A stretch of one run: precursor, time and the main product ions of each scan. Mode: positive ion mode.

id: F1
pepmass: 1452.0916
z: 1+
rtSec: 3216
msms:
  718.6519: 100
  734.5715: 62
  748.6837: 15
  732.7325: 13
  735.7263: 12
  760.6334: 11
  901.6913: 8
  692.6190: 7
  1393.1189: 7
  717.5956: 6

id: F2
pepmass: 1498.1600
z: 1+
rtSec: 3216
msms:
  184.0726: 100
  185.0763: 22
  186.0770: 11
  124.9994: 9
  98.9839: 4

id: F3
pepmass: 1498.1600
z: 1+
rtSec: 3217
msms:
  762.7183: 100
  736.6497: 98
  763.7114: 83
  761.6956: 72
  735.6700: 72
  737.6519: 68
  764.6855: 32
  734.6692: 28
  760.7084: 26
  738.6372: 24
  1439.1948: 18
  750.7056: 15
  776.6757: 14
  749.6881: 12

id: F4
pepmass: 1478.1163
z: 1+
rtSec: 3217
msms:
  744.6591: 100
  734.6602: 57
  718.6334: 17
  748.7247: 14
  758.6095: 13
  760.7055: 9
  917.7383: 8
  1419.2692: 5
  735.6851: 5

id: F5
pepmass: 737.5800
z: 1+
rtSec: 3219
msms:
  184.0727: 100
  185.0764: 36
  186.0771: 28

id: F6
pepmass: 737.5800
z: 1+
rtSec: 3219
msms:
  183.9893: 100
  184.9900: 40
  185.9921: 30
  186.9854: 5

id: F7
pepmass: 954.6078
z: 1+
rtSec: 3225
msms:
  936.9418: 100
  612.7329: 48
  715.7098: 33
  895.7069: 27
  371.8405: 26
  744.5150: 20
  370.1931: 20
  698.6976: 19
  893.2628: 18
  610.5058: 16
  918.3909: 15
  765.6090: 15
  796.8798: 14
  686.6315: 13

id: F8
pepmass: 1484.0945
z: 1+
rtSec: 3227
msms:
  750.6115: 100
  734.6531: 86
  749.6362: 76
  748.7036: 75
  736.8748: 28
  735.5919: 27
  917.6357: 15
  1466.2185: 14
  733.9392: 13
  933.7339: 9
  1438.2614: 9
  764.8557: 9
  651.6703: 8
  1117.4784: 8

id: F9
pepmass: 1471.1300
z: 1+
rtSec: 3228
msms:
  736.6530: 100
  735.6736: 97
  734.6455: 46
  737.6469: 42
  750.6526: 17
  749.7042: 17
  1412.2881: 8
  751.6653: 7
  919.8250: 6
  748.7058: 5
  918.8704: 4
  920.7941: 4

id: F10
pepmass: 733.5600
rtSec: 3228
msms:
  183.9692: 100
  684.1418: 88
  184.9807: 22
  237.1640: 5

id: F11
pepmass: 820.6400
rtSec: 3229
msms:
  679.5754: 100
  183.9730: 87
  651.5801: 41
  762.6471: 39
  761.5931: 13
  678.6486: 8
  802.5792: 6
  564.3183: 6
  677.6090: 6
  478.3909: 5
  749.6735: 5
  635.6080: 4

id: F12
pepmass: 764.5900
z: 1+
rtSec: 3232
msms:
  184.0725: 100
  186.0769: 40
  185.0762: 40
  187.0802: 9

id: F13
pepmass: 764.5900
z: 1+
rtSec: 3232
msms:
  183.9940: 100
  186.0159: 50
  184.9890: 41
  187.0628: 11
  705.5310: 10
  623.5430: 9
  721.6193: 8

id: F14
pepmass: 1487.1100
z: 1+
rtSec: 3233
msms:
  1120.4014: 100
  756.6104: 59
  753.7087: 55
  752.5394: 41
  734.7962: 38
  735.7900: 35
  748.7849: 33
  694.7025: 32
  749.5760: 32
  1457.2852: 31
  726.7192: 30
  1156.6567: 26
  763.6631: 22
  884.6812: 22

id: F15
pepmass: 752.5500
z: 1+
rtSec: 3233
msms:
  184.0724: 100
  185.0766: 11
  186.0779: 10
  404.1772: 6
  107.0855: 6
  110.9331: 6
  134.9146: 6
  254.2886: 5
  234.0928: 5
  731.0220: 5
  634.7142: 5
  197.8770: 5

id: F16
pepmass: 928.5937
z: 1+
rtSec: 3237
msms:
  782.7296: 100
  910.6910: 95
  911.7740: 71
  710.4413: 42
  346.1365: 34
  672.4944: 29
  604.7604: 26
  870.9393: 21
  734.7369: 20
  587.5707: 19
  374.3384: 18
  318.1743: 16
  788.7277: 16
  761.0773: 16

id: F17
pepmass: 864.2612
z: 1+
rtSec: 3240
msms:
  355.0343: 100
  815.1316: 79
  503.0979: 29
  429.1022: 25
  445.0988: 23
  829.2416: 22
  371.0787: 18
  577.0250: 17
  281.0238: 15
  782.7146: 13
  341.0533: 8
  519.1420: 8
  267.0289: 6
  355.6847: 5

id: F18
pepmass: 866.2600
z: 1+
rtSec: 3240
msms:
  817.1631: 100
  355.0600: 55
  357.0914: 35
  831.2980: 34
  505.1472: 26
  356.0566: 23
  429.1132: 13
  579.1770: 12
  503.1944: 12
  431.0919: 12
  815.9539: 11
  447.1993: 11
  373.0875: 10
  371.1581: 10

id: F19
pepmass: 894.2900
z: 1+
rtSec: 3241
msms:
  355.0701: 100
  817.1779: 71
  357.0826: 66
  356.1721: 60
  831.3359: 37
  281.1830: 23
  505.2263: 20
  431.1937: 20
  371.1955: 18
  429.0720: 17
  447.2112: 15
  445.1866: 15
  579.2480: 14
  504.2439: 13

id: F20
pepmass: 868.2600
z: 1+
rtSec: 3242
msms:
  819.1838: 100
  833.1910: 34
  357.0118: 33
  355.0275: 21
  356.0188: 21
  358.1005: 18
  505.1436: 13
  359.1117: 11
  683.7024: 9
  431.0556: 9
  803.2118: 8
  507.1692: 7
  448.0953: 7
  581.0735: 7

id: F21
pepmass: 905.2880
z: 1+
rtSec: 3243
msms:
  887.7887: 100
  887.0728: 67
  860.6775: 40
  888.6927: 20
  734.9734: 18
  782.5823: 16
  353.1853: 13
  515.4303: 13
  851.5756: 13
  870.1379: 13
  341.3646: 12
  757.0178: 11
  357.2175: 11
  647.6139: 11

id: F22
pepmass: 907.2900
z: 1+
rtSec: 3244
msms:
  430.1756: 100
  889.8357: 88
  888.7518: 45
  341.7913: 35
  356.1015: 35
  650.5592: 33
  429.2564: 27
  355.1895: 27
  766.9296: 24
  760.3494: 23
  833.6472: 22
  834.5291: 22
  872.0171: 21
  663.8235: 20

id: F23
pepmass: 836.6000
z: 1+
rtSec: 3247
msms:
  184.0128: 100
  651.5877: 18
  184.9973: 12

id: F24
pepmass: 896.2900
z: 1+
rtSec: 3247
msms:
  357.0897: 100
  833.3314: 76
  819.2961: 64
  356.1273: 61
  355.1229: 61
  358.1135: 60
  431.1716: 40
  359.1268: 36
  818.5217: 36
  447.2185: 32
  505.1704: 32
  372.2658: 28
  343.0394: 27
  283.0804: 24

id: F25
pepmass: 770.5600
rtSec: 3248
msms:
  629.5750: 100
  628.6400: 17
  184.0068: 16
  627.6075: 7

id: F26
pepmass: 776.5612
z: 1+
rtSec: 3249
msms:
  390.3270: 100
  758.6095: 44
  387.3256: 39
  184.0110: 35
  364.3059: 31
  416.3027: 26
  413.3224: 18
  635.6171: 16
  388.3325: 10
  391.2917: 6
  361.3227: 5

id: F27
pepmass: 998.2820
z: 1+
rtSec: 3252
msms:
  963.1667: 100
  429.0834: 60
  503.2110: 59
  355.1403: 34
  281.0809: 33
  371.2218: 23
  445.2168: 20
  341.0497: 13
  267.0622: 12
  519.2230: 11
  980.7382: 10
  961.6665: 10
  935.0420: 5
  504.1498: 5

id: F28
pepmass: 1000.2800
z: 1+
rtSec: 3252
msms:
  965.2468: 100
  355.1714: 16
  431.1689: 16
  429.2902: 16
  503.2148: 15
  505.2338: 15
  430.2186: 14
  357.2044: 14
  371.2636: 14
  504.1208: 12
  267.0454: 10
  964.3474: 10
  281.0574: 10
  342.0702: 9

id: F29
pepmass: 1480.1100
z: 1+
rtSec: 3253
msms:
  746.7363: 100
  720.7030: 95
  734.6570: 88
  760.7482: 84
  719.6251: 35
  745.7444: 32
  735.6117: 19
  744.5830: 19
  774.8480: 18
  761.7358: 16
  736.7446: 15
  1421.2439: 15
  762.7725: 15
  748.7654: 12

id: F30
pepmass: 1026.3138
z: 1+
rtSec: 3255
msms:
  429.0823: 100
  503.0886: 71
  355.0411: 57
  280.9923: 45
  963.2848: 32
  371.1051: 30
  340.9849: 26
  445.1071: 24
  325.1334: 10
  266.9645: 10
  725.1512: 6
  519.2069: 5
  947.2369: 5
  415.1096: 4

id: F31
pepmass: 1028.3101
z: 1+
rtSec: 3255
msms:
  505.2228: 100
  965.3717: 65
  431.1271: 65
  355.1125: 59
  429.1398: 58
  504.4586: 58
  430.1854: 55
  373.1785: 41
  964.7560: 40
  447.0522: 40
  282.0968: 40
  445.1058: 38
  342.0911: 36
  343.0809: 32

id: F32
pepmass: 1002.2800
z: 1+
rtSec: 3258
msms:
  967.2990: 100
  431.2639: 34
  505.3091: 14
  432.1812: 12
  429.1714: 11
  504.3650: 10
  282.0374: 10
  357.1882: 9
  506.3128: 8
  221.2495: 7
  359.2342: 7
  593.2372: 6
  356.1422: 6
  266.0900: 6

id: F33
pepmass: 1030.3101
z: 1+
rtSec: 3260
msms:
  967.4928: 100
  507.0899: 49
  431.2187: 39
  504.5280: 37
  432.2211: 36
  429.0358: 33
  433.1987: 21
  430.1832: 21
  268.0938: 21
  446.1902: 21
  503.1859: 20
  281.0449: 19
  505.3298: 19
  359.0684: 19

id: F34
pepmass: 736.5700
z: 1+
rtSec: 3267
msms:
  184.0724: 100
  185.0761: 26
  186.0768: 10

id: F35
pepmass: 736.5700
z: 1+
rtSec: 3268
msms:
  184.0513: 100
  185.0209: 34
  186.0424: 14

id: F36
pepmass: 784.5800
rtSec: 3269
msms:
  724.5841: 100
  725.5144: 50
  184.0058: 26
  600.5452: 15
  723.6062: 9
  601.5588: 7

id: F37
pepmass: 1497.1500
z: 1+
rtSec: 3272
msms:
  761.6664: 100
  762.6636: 99
  735.6624: 98
  736.6687: 89
  763.6472: 46
  734.6600: 38
  760.6797: 37
  737.6570: 32
  776.6957: 17
  1438.3162: 14
  750.7261: 13
  749.6943: 13
  775.6787: 12
  777.7685: 9

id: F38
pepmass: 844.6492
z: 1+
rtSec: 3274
msms:
  703.6173: 100
  659.7407: 71
  785.6719: 30
  826.7405: 27
  184.1044: 26
  784.9689: 16
  844.6392: 16
  786.7013: 10
  661.5997: 6
  808.6378: 6
  827.7939: 5
  658.6210: 5
  478.3250: 5

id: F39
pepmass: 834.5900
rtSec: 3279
msms:
  774.5449: 100
  775.5424: 48
  184.0100: 35
  445.0688: 17
  371.0407: 16
  650.5364: 15
  429.0799: 14
  773.5894: 11
  355.0369: 10
  340.9505: 8
  651.6265: 6
  649.5258: 6
  519.2022: 4
  266.9606: 4

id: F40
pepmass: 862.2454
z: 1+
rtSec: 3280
msms:
  183.9647: 100
  371.0793: 20
  445.1679: 18
  429.1473: 15
  355.0964: 14
  843.7954: 13
  677.6305: 13
  801.5913: 13
  775.6302: 12
  844.6866: 11
  802.6442: 9
  266.9953: 8
  676.6720: 8
  803.6732: 7

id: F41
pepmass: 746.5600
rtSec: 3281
msms:
  605.5656: 100
  184.0006: 16
  604.6733: 14
  603.6576: 8
  577.5858: 8
  703.5077: 8

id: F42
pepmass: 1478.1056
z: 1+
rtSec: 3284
msms:
  744.7272: 100
  734.7021: 69
  718.6716: 62
  760.6848: 51
  748.7096: 16
  758.7145: 14
  717.8754: 9
  774.6469: 9
  746.4730: 8
  927.6924: 7
  716.5555: 6
  917.6702: 6
  745.6078: 6
  692.7264: 5

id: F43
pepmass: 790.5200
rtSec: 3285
msms:
  649.5140: 100
  184.0726: 74
  164.0078: 49
  120.9658: 37
  627.5325: 24
  341.3038: 15
  185.0763: 9
  186.0770: 8
  463.2208: 6
  747.4905: 6
  605.5481: 5
  443.2521: 4

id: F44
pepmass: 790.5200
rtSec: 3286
msms:
  649.5981: 100
  747.5881: 96
  605.6436: 34
  184.0226: 11
  667.6119: 7
  731.6041: 5

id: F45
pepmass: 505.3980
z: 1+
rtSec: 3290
msms:
  447.2851: 100
  184.0716: 80
  109.1008: 60
  446.2692: 54
  95.0857: 43
  126.9826: 42
  113.0798: 38
  153.0783: 38
  417.0335: 37
  166.9331: 37

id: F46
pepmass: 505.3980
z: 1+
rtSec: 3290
msms:
  487.4200: 100
  447.3615: 40
  488.4246: 31
  460.3892: 29
  445.3355: 26
  446.3884: 21
  283.1065: 16
  496.8745: 12
  442.4102: 11
  364.4093: 11
  449.4059: 9
  469.4828: 9
  281.0815: 8
  459.4189: 7

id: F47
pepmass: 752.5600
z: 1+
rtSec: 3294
msms:
  390.2701: 100
  611.5491: 91
  364.2653: 71
  389.3283: 36
  363.2899: 30
  734.5983: 30
  365.2529: 12
  391.2321: 11
  388.3271: 10
  392.2693: 7
  366.2599: 5

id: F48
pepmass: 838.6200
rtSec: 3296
msms:
  184.0250: 100
  185.0249: 17
  756.6320: 10
  653.6285: 9

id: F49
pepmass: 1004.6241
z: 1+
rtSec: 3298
msms:
  986.6959: 100
  786.7444: 96
  785.6976: 83
  948.5269: 51
  767.5934: 40
  959.8610: 40
  853.7056: 35
  768.5120: 33
  944.7814: 33
  941.9003: 32
  978.0288: 30
  959.0184: 30
  366.1789: 28
  782.3787: 27

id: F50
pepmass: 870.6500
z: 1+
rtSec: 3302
msms:
  729.5874: 100
  685.6924: 71
  852.7009: 58
  811.6431: 45
  812.6257: 38
  184.0930: 27
  810.7596: 27
  788.5635: 17
  266.0365: 13
  684.8892: 13
  772.7223: 13
  835.3328: 10
  838.8092: 10
  586.3134: 9

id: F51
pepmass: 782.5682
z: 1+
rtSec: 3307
msms:
  723.5157: 100
  599.5835: 19
  641.6400: 11
  184.0555: 6
  724.2810: 5

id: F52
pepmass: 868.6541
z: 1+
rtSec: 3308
msms:
  683.6440: 100
  850.6271: 50
  810.6771: 48
  809.6622: 25
  783.6926: 23
  808.7280: 21
  685.5789: 11
  584.2855: 7
  184.1246: 7
  805.3831: 7
  502.4780: 6
  650.5990: 6
  682.8938: 5
  851.5714: 5

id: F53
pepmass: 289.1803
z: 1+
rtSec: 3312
msms:
  271.1994: 100
  228.9612: 49
  106.0882: 36
  107.1014: 21
  272.1348: 14
  163.0979: 14
  253.0676: 14
  245.1265: 9
  214.9900: 8
  177.0440: 7
  261.1808: 7
  153.0035: 7
  229.9759: 6
  260.1993: 6

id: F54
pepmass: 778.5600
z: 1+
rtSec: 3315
msms:
  393.3058: 100
  392.3172: 68
  760.6145: 56
  394.2950: 51
  390.3105: 48
  386.2979: 35
  387.2978: 25
  385.2799: 19
  389.3156: 18
  637.6802: 12
  759.6075: 10
  184.0222: 9
  734.6395: 4

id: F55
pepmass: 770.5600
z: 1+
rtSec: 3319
msms:
  629.5829: 100
  184.0095: 23
  628.6646: 14
  711.5364: 11
  627.6743: 6

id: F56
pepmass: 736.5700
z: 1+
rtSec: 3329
msms:
  184.0725: 100
  185.0762: 25
  186.0769: 10

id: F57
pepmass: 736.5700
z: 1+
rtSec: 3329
msms:
  184.0228: 100
  185.0287: 28
  186.0215: 12

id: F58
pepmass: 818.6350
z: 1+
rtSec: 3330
msms:
  760.6591: 100
  184.0227: 76
  633.6633: 68
  677.6342: 55
  759.5924: 33
  800.7078: 25
  775.5974: 18
  758.4454: 11
  550.3592: 8
  676.0128: 7
  774.6882: 6
  695.5605: 5
  799.9038: 5
  676.6758: 4

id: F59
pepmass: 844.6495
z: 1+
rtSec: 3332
msms:
  659.6178: 100
  786.6425: 99
  826.6936: 24
  703.7595: 18
  785.5851: 18
  184.0634: 14
  827.6591: 11
  801.6367: 9
  784.7969: 6
  658.7893: 5
  605.6794: 5
  661.7096: 5
  721.5172: 4
  588.5728: 4

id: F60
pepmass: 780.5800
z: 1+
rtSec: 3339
msms:
  391.3184: 100
  390.3371: 87
  392.3013: 44
  762.6625: 30
  721.5654: 18
  389.3936: 18
  639.6439: 13
  761.7169: 6
  393.3283: 5
  394.3332: 5

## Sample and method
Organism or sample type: Mus musculus
MS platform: LTQ Orbitrap Velos
Method: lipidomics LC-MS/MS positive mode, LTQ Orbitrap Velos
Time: 1 days
Material: lung
Dataset: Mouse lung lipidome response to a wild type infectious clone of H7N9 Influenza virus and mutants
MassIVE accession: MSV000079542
